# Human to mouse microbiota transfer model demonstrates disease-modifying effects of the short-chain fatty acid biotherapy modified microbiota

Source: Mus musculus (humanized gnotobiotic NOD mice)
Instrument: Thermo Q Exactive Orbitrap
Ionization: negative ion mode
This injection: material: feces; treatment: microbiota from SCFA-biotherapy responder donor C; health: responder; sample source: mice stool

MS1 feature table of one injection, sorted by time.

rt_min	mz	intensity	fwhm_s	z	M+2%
0.59	106.041	1.1e6	4	1	-
1.57	106.041	1.4e6	4	1	-
1.89	106.041	2.0e6	4	1	-
1.89	109.040	4.0e5	4	-	-
1.89	107.036	3.6e5	4	-	-
2.18	106.041	1.3e6	4	-	-
2.90	106.041	7.6e5	9	-	-
2.93	713.473	2.9e5	9	1	38
2.94	487.305	8.9e5	12	1	33
3.05	326.225	6.0e5	11	-	-
3.07	865.500	1.5e6	13	1	-
3.07	461.249	9.8e5	14	2	-
3.07	740.515	4.7e5	6	-	-
3.08	616.461	8.7e5	11	-	-
3.08	776.513	3.7e5	9	-	-
3.08	509.750	3.3e5	10	2	-
3.10	557.455	5.6e5	9	-	-
3.10	817.503	3.9e5	9	-	-
3.10	602.445	3.0e5	7	-	-
3.10	633.508	2.9e5	5	-	-
3.11	552.462	2.5e6	16	1	10
3.11	575.466	1.0e6	13	1	-
3.11	654.513	8.9e5	14	-	-
3.11	453.860	4.1e5	6	-	-
3.11	326.727	3.7e5	4	-	-
3.11	278.727	3.7e5	9	-	-
3.11	539.300	3.6e5	5	-	-
3.11	512.348	3.1e5	4	-	-
3.13	738.507	1.2e6	13	-	-
3.13	313.218	4.5e5	8	-	-
3.13	979.398	4.2e5	6	-	-
3.13	286.724	3.9e5	5	-	-
3.14	538.447	9.8e5	12	-	-
3.14	625.477	9.0e5	12	-	-
3.14	489.275	7.7e5	11	-	-
3.14	595.492	7.0e5	8	-	-
3.14	631.493	6.2e5	8	-	-
3.14	714.507	5.8e5	10	-	-
3.14	547.303	5.1e5	6	-	-
3.14	565.350	5.0e5	7	-	-
